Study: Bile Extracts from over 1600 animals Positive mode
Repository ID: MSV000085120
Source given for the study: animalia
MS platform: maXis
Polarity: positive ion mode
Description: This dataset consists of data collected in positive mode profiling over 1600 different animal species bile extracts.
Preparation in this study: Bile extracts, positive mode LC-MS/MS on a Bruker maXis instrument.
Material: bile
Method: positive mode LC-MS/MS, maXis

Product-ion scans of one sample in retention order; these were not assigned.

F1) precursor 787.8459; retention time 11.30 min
135.0011 [6] | 158.9614 [40] | 200.9548 [10] | 216.9154 [6] | 226.9165 [12] | 226.9522 [100] | 243.9404 [18] | 244.9710 [7] | 294.9322 [9] | 311.9293 [6] | 312.0042 [7] | 362.9232 [12] | 379.8790 [8] | 430.9104 [10]

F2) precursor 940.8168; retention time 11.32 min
158.9632 [35] | 200.9555 [7] | 226.9520 [100] | 256.9653 [7] | 294.9247 [20] | 362.9256 [30] | 363.9347 [7] | 430.8489 [9] | 430.9132 [51] | 498.8924 [22] | 566.8863 [9] | 634.8808 [7] | 770.7682 [7] | 906.8184 [13]

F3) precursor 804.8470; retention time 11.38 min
132.9916 [4] | 158.9663 [26] | 200.9491 [6] | 226.8937 [6] | 226.9517 [100] | 243.9412 [10] | 270.9711 [5] | 294.9432 [5] | 362.8313 [4] | 362.9252 [16] | 430.9000 [11] | 498.8971 [9]

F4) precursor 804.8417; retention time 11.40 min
158.9663 [17] | 226.9526 [100] | 227.9485 [4] | 270.9805 [6] | 294.9399 [9] | 362.9177 [16] | 430.9164 [11] | 498.8986 [7]

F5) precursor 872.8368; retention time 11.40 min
158.9622 [12] | 226.9510 [100] | 270.9707 [8] | 294.9354 [7] | 362.9230 [27] | 363.9083 [7] | 430.8739 [10] | 430.9125 [24] | 498.8516 [5] | 498.8903 [7] | 566.8403 [5] | 566.8792 [12] | 703.8627 [6] | 770.8810 [7]

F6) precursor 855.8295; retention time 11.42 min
158.9645 [11] | 200.9527 [18] | 226.8991 [5] | 226.9523 [100] | 243.9414 [14] | 244.9743 [5] | 270.9780 [7] | 311.9356 [6] | 312.0276 [7] | 312.0503 [6] | 362.9251 [19] | 430.9101 [17] | 447.9074 [11] | 583.8463 [5]

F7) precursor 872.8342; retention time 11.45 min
158.9690 [20] | 200.9501 [13] | 226.9499 [100] | 294.9361 [16] | 362.8802 [11] | 362.9185 [30] | 363.9292 [8] | 430.8329 [14] | 430.9162 [36] | 464.8955 [8] | 498.8858 [8] | 498.9105 [10] | 566.8715 [12] | 770.8704 [10]

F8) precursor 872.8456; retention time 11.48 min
134.9953 [13] | 158.9694 [25] | 200.9490 [6] | 226.9531 [100] | 227.9559 [14] | 294.9099 [9] | 294.9443 [16] | 336.9051 [10] | 362.9319 [57] | 363.9470 [8] | 430.9063 [54] | 469.9393 [7] | 498.8891 [20] | 566.8808 [23]

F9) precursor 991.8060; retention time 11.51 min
158.9560 [16] | 226.9500 [100] | 243.9386 [6] | 270.9792 [6] | 294.9218 [7] | 294.9459 [8] | 336.9222 [6] | 362.9310 [24] | 430.8607 [7] | 430.9195 [16] | 446.8995 [6] | 447.9039 [16] | 498.8977 [12] | 566.8825 [8]

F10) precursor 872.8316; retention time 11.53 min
158.9648 [23] | 226.9500 [100] | 294.9429 [8] | 336.9191 [7] | 362.9238 [18] | 430.9171 [9] | 431.9178 [7] | 447.8932 [5] | 566.8712 [4]

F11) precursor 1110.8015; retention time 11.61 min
158.9689 [7] | 226.9526 [100] | 294.9397 [19] | 362.8764 [7] | 362.9273 [53] | 430.9156 [92] | 431.9216 [7] | 498.8996 [47] | 566.8981 [28] | 634.8753 [18] | 702.8255 [8] | 702.8776 [15] | 770.8500 [10] | 838.8107 [6]

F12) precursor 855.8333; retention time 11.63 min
158.9667 [34] | 200.9438 [6] | 226.8991 [7] | 226.9518 [100] | 227.9559 [5] | 243.9393 [19] | 294.9419 [5] | 311.9353 [4] | 312.0341 [7] | 362.9195 [15] | 379.9265 [10] | 430.9148 [10] | 447.8998 [13] | 498.9072 [6]

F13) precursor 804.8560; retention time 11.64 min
158.9661 [15] | 226.9534 [100] | 294.9107 [5] | 294.9426 [10] | 326.9525 [4] | 362.9257 [32] | 363.9271 [4] | 430.9090 [19] | 431.9094 [4] | 498.9001 [9] | 566.8817 [5] | 566.9109 [5]

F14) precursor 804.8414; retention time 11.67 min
135.0056 [5] | 158.9666 [19] | 226.9503 [100] | 227.9542 [13] | 256.9646 [5] | 269.9861 [6] | 294.9399 [16] | 295.9426 [8] | 362.9268 [51] | 430.9090 [23] | 474.9480 [7] | 498.8851 [11] | 566.8792 [5] | 702.8538 [6]

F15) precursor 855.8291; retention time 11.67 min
135.0074 [9] | 158.9604 [21] | 200.9588 [7] | 226.9516 [100] | 227.9534 [9] | 243.9417 [30] | 294.9372 [15] | 311.9166 [6] | 362.9236 [17] | 378.9127 [7] | 379.8905 [7] | 430.8790 [7] | 430.9149 [14] | 447.9083 [15]

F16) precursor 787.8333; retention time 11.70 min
158.9643 [27] | 172.9597 [4] | 174.9523 [5] | 176.0629 [6] | 226.9501 [100] | 242.9251 [4] | 243.9333 [9] | 244.9689 [6] | 294.9366 [6] | 312.0304 [8] | 362.9174 [18] | 430.9129 [10] | 447.9034 [15] | 515.8878 [4]

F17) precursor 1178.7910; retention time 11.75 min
226.9482 [71] | 294.9458 [14] | 362.9269 [44] | 430.8336 [12] | 430.9091 [100] | 431.9128 [13] | 498.9003 [52] | 566.8882 [44] | 634.8751 [48] | 702.8093 [13] | 702.8677 [34] | 770.8600 [25] | 838.8141 [12] | 838.8600 [20]

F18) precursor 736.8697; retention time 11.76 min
158.9698 [10] | 200.9475 [5] | 226.9526 [100] | 294.9340 [9] | 362.9244 [21] | 430.9097 [10] | 498.8950 [10] | 566.8923 [7]

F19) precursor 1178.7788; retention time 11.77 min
135.0008 [10] | 158.9613 [12] | 226.9522 [80] | 294.9391 [18] | 362.9279 [60] | 430.8613 [18] | 430.9151 [100] | 498.9068 [53] | 499.8988 [17] | 566.8862 [39] | 634.8704 [34] | 702.8607 [33] | 770.8531 [28] | 906.8271 [9]

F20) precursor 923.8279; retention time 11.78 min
158.9416 [6] | 158.9643 [24] | 200.9562 [10] | 226.9544 [100] | 243.9399 [15] | 270.9739 [12] | 294.9283 [7] | 362.9288 [16] | 379.9137 [10] | 430.9044 [9] | 447.8867 [14] | 515.8920 [7] | 566.8929 [7] | 583.8619 [7]

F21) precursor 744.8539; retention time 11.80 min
135.0027 [34] | 140.9846 [5] | 158.9707 [9] | 200.9523 [100] | 202.9936 [5] | 226.9525 [53] | 243.9452 [11] | 268.9580 [15] | 269.9745 [7] | 270.9815 [43] | 294.9171 [10] | 336.9197 [19] | 425.1099 [6]

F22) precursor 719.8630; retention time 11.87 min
107.9668 [7] | 158.9683 [40] | 176.0499 [5] | 176.0677 [9] | 226.9509 [100] | 243.9426 [38] | 270.9803 [6] | 282.9776 [6] | 294.9416 [12] | 312.0531 [6] | 354.9816 [6] | 380.9622 [6] | 447.8831 [8] | 515.0690 [6]

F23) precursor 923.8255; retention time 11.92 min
158.9664 [11] | 200.9478 [8] | 226.9517 [100] | 228.9491 [8] | 243.9380 [12] | 294.9403 [8] | 336.9200 [7] | 362.9269 [26] | 379.9227 [11] | 430.9088 [8] | 447.9034 [11] | 472.8974 [7] | 513.9493 [5] | 515.8863 [7]

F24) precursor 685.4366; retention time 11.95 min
158.9335 [4] | 158.9560 [11] | 175.9444 [5] | 176.0659 [5] | 200.9474 [9] | 226.9440 [19] | 277.0240 [4] | 277.0653 [4] | 281.0026 [6] | 345.1933 [5] | 685.4336 [100]

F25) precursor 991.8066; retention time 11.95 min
200.9503 [10] | 226.9531 [100] | 294.9280 [10] | 311.9295 [9] | 312.0370 [12] | 362.9167 [36] | 379.8950 [11] | 430.8787 [12] | 430.9139 [24] | 447.8955 [20] | 515.8532 [12] | 566.8831 [8] | 583.8271 [8] | 719.8292 [9]

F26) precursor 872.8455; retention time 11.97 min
158.9648 [17] | 200.9526 [10] | 226.9533 [100] | 294.8863 [4] | 294.9404 [16] | 362.9249 [30] | 430.9078 [18] | 498.8802 [9]

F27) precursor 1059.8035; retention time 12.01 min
158.9600 [9] | 158.9750 [10] | 200.9542 [9] | 226.9102 [10] | 226.9512 [100] | 232.9195 [9] | 243.9462 [18] | 362.9251 [33] | 379.9053 [10] | 430.9175 [25] | 447.9071 [20] | 515.8876 [15] | 566.8897 [14] | 702.8665 [10]

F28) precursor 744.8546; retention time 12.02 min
134.9988 [9] | 158.9641 [16] | 200.9523 [100] | 226.9107 [10] | 226.9544 [45] | 243.9329 [8] | 265.9568 [22] | 268.9472 [11] | 270.9765 [83] | 336.9294 [57] | 404.9200 [27] | 406.9408 [9] | 430.9049 [10] | 472.9021 [13]

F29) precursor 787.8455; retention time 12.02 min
158.9640 [22] | 200.9538 [10] | 226.9519 [100] | 227.9574 [5] | 243.9050 [5] | 243.9436 [22] | 244.9399 [8] | 244.9808 [5] | 294.8866 [5] | 294.9429 [9] | 311.9302 [11] | 362.9293 [14] | 430.9015 [10] | 498.8899 [4]

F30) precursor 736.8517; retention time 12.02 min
158.9647 [17] | 226.9530 [100] | 270.9798 [6] | 294.9393 [18] | 362.9229 [22] | 430.8243 [6] | 430.9109 [26]

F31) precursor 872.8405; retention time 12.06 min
135.0040 [5] | 158.9674 [17] | 216.9201 [6] | 226.9512 [100] | 227.9588 [6] | 270.9750 [8] | 294.9397 [11] | 362.9186 [28] | 363.9295 [6] | 398.9874 [4] | 430.8600 [5] | 430.9095 [14] | 634.8852 [4]

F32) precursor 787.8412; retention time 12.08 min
135.0035 [6] | 158.9648 [35] | 174.9497 [9] | 200.9557 [12] | 226.9506 [100] | 243.9407 [29] | 270.9731 [7] | 294.9329 [9] | 310.9149 [7] | 312.0299 [7] | 336.9280 [10] | 362.9226 [14] | 379.9124 [6] | 404.9337 [6]

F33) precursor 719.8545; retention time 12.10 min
107.9657 [9] | 134.9972 [9] | 158.9673 [37] | 175.9535 [10] | 200.9558 [8] | 216.9229 [7] | 226.9515 [100] | 227.9563 [7] | 243.9421 [33] | 244.9794 [15] | 294.9416 [7] | 311.9283 [9] | 362.9261 [8] | 379.8976 [6]

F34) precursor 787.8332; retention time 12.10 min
158.9653 [18] | 184.0715 [9] | 200.9545 [22] | 226.9026 [6] | 226.9497 [100] | 227.9601 [6] | 243.9431 [25] | 244.9711 [7] | 310.9307 [6] | 336.9248 [8] | 362.9185 [9] | 379.9096 [13] | 430.9059 [11] | 447.9067 [11]

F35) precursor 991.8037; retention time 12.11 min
158.9686 [23] | 200.9501 [12] | 226.9516 [100] | 243.9429 [14] | 294.9389 [11] | 336.9230 [9] | 362.9228 [24] | 378.9125 [8] | 379.9146 [9] | 404.9151 [7] | 430.9184 [26] | 447.8960 [20] | 515.8919 [10] | 582.8725 [7]

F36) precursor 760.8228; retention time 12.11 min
101.0721 [7] | 134.9892 [6] | 158.9676 [15] | 200.9520 [39] | 216.9256 [26] | 218.9131 [12] | 226.9512 [100] | 243.9401 [9] | 336.9318 [11] | 352.8962 [8] | 353.9259 [5] | 362.9109 [9] | 404.9010 [5] | 472.9072 [6]

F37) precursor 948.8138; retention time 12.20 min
158.9472 [9] | 158.9638 [11] | 200.9539 [29] | 216.9224 [15] | 226.9532 [100] | 336.9244 [28] | 362.9128 [19] | 404.9085 [36] | 420.8856 [9] | 430.9064 [20] | 472.9083 [33] | 540.8484 [10] | 540.8940 [23] | 608.8713 [17]

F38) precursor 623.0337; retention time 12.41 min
269.9392 [12] | 331.9589 [15] | 351.9655 [13] | 353.9504 [12] | 393.9695 [32] | 413.9659 [14] | 415.9471 [13] | 415.9678 [13] | 455.9846 [28] | 475.9983 [33] | 477.9899 [46] | 540.0047 [100] | 558.0222 [49] | 623.0303 [100]

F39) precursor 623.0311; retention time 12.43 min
289.9453 [6] | 329.9557 [7] | 331.9563 [13] | 351.9490 [8] | 393.9677 [19] | 413.9845 [14] | 415.9778 [15] | 455.9763 [12] | 475.9930 [19] | 477.9889 [42] | 540.0059 [100] | 541.0099 [8] | 558.0139 [28] | 623.0308 [81]

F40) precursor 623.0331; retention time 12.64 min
331.9546 [13] | 351.9593 [10] | 393.9705 [27] | 413.9778 [22] | 415.9704 [16] | 455.9846 [26] | 457.9835 [8] | 475.9958 [31] | 477.9871 [45] | 478.9882 [9] | 540.0046 [100] | 541.0076 [12] | 558.0160 [35] | 623.0329 [97]

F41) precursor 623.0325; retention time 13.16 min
289.9415 [7] | 331.9527 [12] | 351.9559 [8] | 393.9701 [25] | 413.9766 [18] | 415.9732 [16] | 455.9868 [20] | 457.9852 [9] | 475.9920 [22] | 477.9906 [42] | 540.0065 [100] | 541.0125 [12] | 558.0165 [35] | 623.0328 [90]

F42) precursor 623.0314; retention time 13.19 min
289.9419 [8] | 331.9535 [14] | 351.9597 [9] | 393.9706 [23] | 413.9756 [16] | 415.9707 [15] | 455.9864 [22] | 457.9849 [6] | 475.9919 [21] | 477.9890 [37] | 540.0056 [100] | 541.0090 [13] | 558.0167 [33] | 623.0309 [80]

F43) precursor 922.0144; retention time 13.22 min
301.1425 [15] | 622.0258 [8] | 644.0193 [5] | 922.0191 [100]

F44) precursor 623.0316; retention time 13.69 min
289.9417 [8] | 331.9523 [13] | 351.9595 [11] | 393.9704 [22] | 413.9766 [17] | 415.9739 [15] | 455.9882 [21] | 457.9838 [9] | 475.9929 [24] | 477.9890 [35] | 540.0049 [100] | 541.0066 [12] | 558.0169 [33] | 623.0313 [82]

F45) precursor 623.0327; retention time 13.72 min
289.9436 [7] | 331.9529 [13] | 351.9595 [11] | 393.9702 [20] | 413.9764 [20] | 415.9728 [16] | 455.9887 [19] | 457.9828 [7] | 475.9919 [25] | 477.9886 [37] | 540.0074 [100] | 541.0062 [10] | 558.0173 [33] | 623.0315 [90]

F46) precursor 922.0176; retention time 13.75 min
301.1414 [6] | 644.0222 [5] | 677.9802 [6] | 789.9878 [7] | 922.0105 [100]
